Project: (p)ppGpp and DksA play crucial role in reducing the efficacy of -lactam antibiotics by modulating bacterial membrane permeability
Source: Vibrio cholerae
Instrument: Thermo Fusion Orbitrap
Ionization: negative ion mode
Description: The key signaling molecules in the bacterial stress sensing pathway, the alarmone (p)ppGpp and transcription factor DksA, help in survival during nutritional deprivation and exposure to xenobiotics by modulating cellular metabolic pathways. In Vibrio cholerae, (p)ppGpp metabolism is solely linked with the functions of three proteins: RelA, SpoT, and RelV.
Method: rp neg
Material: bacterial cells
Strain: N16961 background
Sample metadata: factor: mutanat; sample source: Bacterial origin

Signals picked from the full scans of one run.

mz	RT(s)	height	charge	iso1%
327.914	115	1.5e4	-	-
337.854	115	1.4e4	-	-
244.962	115	1.4e4	-	-
285.874	115	1.4e4	-	-
296.915	115	1.3e4	-	-
272.961	115	1.2e4	-	-
279.839	115	1.2e4	-	-
214.929	115	9.9e3	-	-
355.914	115	8.9e3	-	-
366.071	115	8.2e3	-	-
287.871	115	7.1e3	-	-
219.931	115	7.0e3	-	-
133.050	115	5.8e3	-	-
373.919	115	4.6e3	-	-
240.876	115	4.5e3	-	-
213.883	115	3.8e3	-	-
306.919	115	3.4e3	-	-
350.904	115	3.4e3	-	-
233.931	116	3.5e4	-	-
276.978	116	8.1e3	-	-
367.907	116	6.0e3	-	-
211.914	116	5.9e3	-	-
118.933	116	4.5e3	-	-
189.932	118	1.2e4	-	-
164.947	118	1.1e4	-	-
136.863	118	1.0e4	-	-
325.901	118	8.2e3	-	-
554.123	118	7.5e3	-	-
134.988	118	6.2e3	-	-
246.864	118	5.8e3	-	-
190.888	118	5.4e3	-	-
196.922	118	4.7e3	-	-
350.858	118	4.7e3	-	-
178.949	118	3.8e3	-	-
150.983	120	1.5e4	-	-
316.948	120	1.2e4	-	-
256.893	120	1.1e4	-	-
167.837	120	7.7e3	-	-
122.894	120	7.1e3	-	-
240.903	120	6.4e3	-	-
237.908	120	6.0e3	-	-
217.850	120	5.0e3	-	-
333.938	120	4.1e3	-	-
159.030	120	4.1e3	-	-
158.847	120	4.0e3	-	-
370.886	120	3.7e3	-	-
157.863	120	3.7e3	-	-
556.816	120	3.5e3	-	-
433.837	120	3.2e3	-	-
456.878	120	2.8e3	-	-
236.930	122	2.3e4	-	-
137.035	122	2.2e4	-	-
205.936	122	2.1e4	-	-
307.856	122	1.7e4	-	-
216.880	122	1.3e4	-	-
375.878	122	1.2e4	-	-
123.946	122	1.0e4	-	-
209.949	122	7.6e3	-	-
119.907	122	6.9e3	-	-
439.889	122	6.9e3	-	-
375.844	122	6.4e3	-	-
311.852	122	6.4e3	-	-
91.235	122	6.3e3	-	-
291.884	122	4.1e3	-	-
393.850	122	3.2e3	-	-
140.035	122	2.9e3	-	-
115.921	123	3.0e4	-	-
371.901	123	2.5e4	-	-
134.865	123	2.1e4	-	-
224.921	123	1.8e4	1	18
307.891	123	1.7e4	-	-
207.919	123	1.6e4	-	-
144.066	123	1.3e4	-	-
356.831	123	1.2e4	-	-
275.919	123	1.1e4	-	-
203.937	123	1.1e4	-	-
328.904	123	1.1e4	-	-
215.104	123	7.3e3	-	-
488.829	123	6.0e3	-	-
238.932	123	5.0e3	-	-
283.913	123	4.8e3	-	-
384.936	123	4.7e3	-	-
124.040	123	4.4e3	-	-
275.089	123	4.3e3	-	-
361.873	123	4.3e3	-	-
88.012	123	3.6e3	-	-
391.888	123	3.4e3	-	-
387.115	123	3.0e3	-	-
146.923	125	3.5e4	-	-
188.056	125	3.3e4	-	-
248.961	125	2.3e4	-	-
163.941	125	2.1e4	-	-
228.960	125	1.9e4	-	-
236.927	125	1.3e4	-	-
267.999	125	1.3e4	-	-
314.005	125	1.2e4	-	-
232.932	125	1.1e4	-	-
169.834	125	7.8e3	-	-
210.950	125	7.8e3	-	-
224.909	125	6.3e3	-	-
297.901	125	5.7e3	-	-
265.951	125	5.2e3	-	-
335.987	125	5.1e3	-	-
182.919	125	4.8e3	-	-
343.894	125	4.8e3	-	-
662.102	125	4.4e3	-	-
155.866	125	3.9e3	-	-
369.844	125	3.4e3	-	-
330.899	125	3.3e3	-	-
277.907	125	3.2e3	-	-
171.832	125	2.9e3	-	-
398.049	127	1.2e4	-	-
199.098	127	4.2e3	-	-
507.140	127	3.3e3	-	-
331.059	127	3.2e3	-	-
185.866	129	7.5e3	-	-
135.031	129	6.7e3	-	-
329.929	131	3.4e4	-	-
232.988	131	3.1e4	-	-
251.913	131	2.7e4	-	-
206.915	131	2.4e4	-	-
355.945	131	2.3e4	-	-
204.993	131	2.3e4	-	-
218.945	131	2.1e4	-	-
176.975	131	1.8e4	-	-
184.994	131	1.7e4	-	-
282.971	131	1.5e4	-	-
236.969	131	1.3e4	-	-
236.978	131	1.2e4	-	-
245.878	131	1.1e4	-	-
233.934	131	1.0e4	-	-
199.942	131	1.0e4	-	-
275.866	131	1.0e4	-	-
268.903	131	9.8e3	-	-
253.910	131	9.3e3	-	-
286.932	131	8.4e3	-	-
379.912	131	8.1e3	-	-
220.940	131	8.1e3	-	-
378.869	131	7.1e3	-	-
303.893	131	6.0e3	-	-
328.915	131	5.6e3	-	-
286.975	131	5.0e3	-	-
217.952	131	4.7e3	-	-
193.816	131	4.6e3	-	-
440.923	131	4.3e3	-	-
198.957	131	4.2e3	-	-
233.947	132	2.8e4	-	-
200.972	132	2.8e4	-	-
300.992	132	2.5e4	-	-
257.947	132	2.3e4	1	27
278.932	132	2.0e4	-	-
274.976	132	1.9e4	-	-
223.979	132	1.8e4	-	-
301.896	132	1.8e4	-	-
151.026	132	1.8e4	-	-
268.959	132	1.3e4	-	-
196.960	132	1.3e4	-	-
284.932	132	1.1e4	-	-
397.917	132	1.0e4	-	-
265.919	132	8.5e3	-	-
298.930	132	7.7e3	-	-
214.996	132	7.6e3	-	-
346.919	132	7.1e3	-	-
172.954	132	6.5e3	-	-
246.977	132	6.2e3	-	-
336.947	132	4.8e3	-	-
373.209	132	4.7e3	-	-
208.916	132	4.5e3	-	-
226.016	132	4.4e3	-	-
260.816	132	2.8e3	-	-
155.035	132	2.6e3	-	-
216.877	134	1.9e4	-	-
204.034	134	1.8e4	-	-
282.841	134	1.1e4	-	-
308.099	134	8.8e3	-	-
325.089	134	8.6e3	-	-
291.967	134	8.3e3	-	-
284.838	134	7.6e3	-	-
252.982	134	5.3e3	-	-
352.919	134	4.7e3	-	-
212.885	134	4.1e3	-	-
190.888	134	3.8e3	-	-
258.960	134	3.5e3	-	-
179.035	134	3.3e3	-	-
269.212	134	3.2e3	-	-
226.824	134	3.2e3	-	-
241.899	136	1.4e4	-	-
114.990	136	7.2e3	-	-
126.056	136	5.1e3	-	-
391.900	136	4.6e3	-	-
209.004	136	4.0e3	-	-
269.907	136	3.8e3	-	-
346.056	138	2.4e4	1	13
342.096	138	7.6e3	-	-
262.912	138	5.5e3	-	-
228.905	138	5.1e3	-	-
144.030	138	4.9e3	-	-
195.855	138	4.4e3	-	-
324.943	138	4.2e3	-	-
134.047	139	3.2e4	-	-
